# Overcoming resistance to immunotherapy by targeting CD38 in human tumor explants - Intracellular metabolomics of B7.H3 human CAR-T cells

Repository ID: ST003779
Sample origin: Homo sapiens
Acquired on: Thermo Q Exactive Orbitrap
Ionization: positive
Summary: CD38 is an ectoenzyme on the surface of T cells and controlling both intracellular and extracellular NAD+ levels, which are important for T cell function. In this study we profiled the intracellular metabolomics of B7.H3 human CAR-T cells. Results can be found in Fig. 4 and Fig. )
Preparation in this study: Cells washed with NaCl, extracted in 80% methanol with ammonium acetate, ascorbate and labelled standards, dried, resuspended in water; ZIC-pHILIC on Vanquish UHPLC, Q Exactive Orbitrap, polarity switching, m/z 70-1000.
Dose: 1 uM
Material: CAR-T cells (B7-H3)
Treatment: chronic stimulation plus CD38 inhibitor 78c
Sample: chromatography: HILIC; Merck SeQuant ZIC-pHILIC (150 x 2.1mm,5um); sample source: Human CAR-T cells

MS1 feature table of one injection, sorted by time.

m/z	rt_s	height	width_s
267.034	258	4.0e5	14
180.100	259	9.9e5	31
354.120	259	4.1e5	58
146.045	259	3.2e5	15
290.124	259	2.9e5	21
400.245	259	2.9e5	16
303.072	259	2.7e5	10
84.045	261	4.9e5	39
331.131	261	4.5e5	13
224.103	261	3.1e5	51
164.056	261	3.1e5	15
398.183	261	2.7e5	12
168.066	262	1.2e6	12
144.078	262	6.6e5	17
341.098	262	4.3e5	20
191.082	262	2.6e5	24
187.080	263	3.3e5	13
184.072	264	2.9e5	14
107.061	265	1.3e6	20
327.130	265	1.1e6	21
173.064	265	7.4e5	14
180.112	265	5.7e5	8
336.110	265	5.0e5	31
127.039	265	4.8e5	19
137.059	265	3.6e5	15
106.086	265	2.6e5	19
187.072	266	1.6e6	10
119.082	266	1.6e6	6
200.103	266	1.1e6	17
254.114	266	8.5e5	20
241.082	266	7.6e5	45
144.079	266	7.0e5	8
201.204	266	3.8e5	20
113.043	266	3.7e5	17
230.212	266	3.0e5	228
237.087	266	2.8e5	24
236.103	266	2.7e5	39
279.098	266	2.7e5	25
353.117	269	2.0e6	60
230.066	269	1.3e6	10
220.143	269	7.2e5	19
85.028	269	5.8e5	30
335.126	269	2.8e5	16
148.087	270	1.4e6	6
202.072	270	6.4e5	9
192.077	270	4.3e5	10
212.138	270	3.7e5	16
129.102	270	3.2e5	16
340.114	271	1.0e6	83
218.153	271	3.4e5	23
296.100	271	3.0e5	27
164.118	272	2.0e6	10
217.082	272	1.6e6	20
119.082	272	1.2e6	15
282.109	272	5.4e5	14
261.048	272	3.4e5	21
148.087	273	1.2e6	9
219.136	273	4.5e5	25
269.099	273	3.6e5	66
173.092	274	2.3e6	17
141.066	274	2.1e6	13
182.129	274	1.4e6	12
261.108	274	1.2e6	25
199.072	274	8.5e5	20
198.124	274	3.8e5	23
168.150	274	3.0e5	57
252.098	274	2.6e5	37
111.092	276	2.5e6	7
153.114	276	9.7e5	9
128.118	276	7.4e5	29
115.063	276	3.5e5	14
320.098	276	3.1e5	52
118.082	277	8.7e5	15
468.136	277	6.1e5	13
306.082	277	4.3e5	23
298.112	277	3.5e5	46
405.134	278	2.4e6	12
327.012	278	2.1e6	17
392.119	278	1.9e6	20
402.115	278	1.3e6	12
352.064	278	1.1e6	15
116.079	278	5.0e5	12
243.050	278	4.3e5	17
230.144	278	3.2e5	10
334.114	279	1.8e6	21
271.045	279	7.1e5	19
197.092	279	6.6e5	30
437.113	279	5.3e5	25
233.163	279	4.3e5	12
111.080	279	3.8e5	15
328.140	279	3.6e5	23
128.034	280	2.3e6	15
103.087	280	2.1e6	5
289.039	280	6.8e5	21
339.130	280	6.7e5	45
145.106	280	3.6e5	21
500.152	280	3.5e5	14
139.067	280	2.7e5	21
300.069	281	7.2e5	14
289.069	281	6.2e5	9
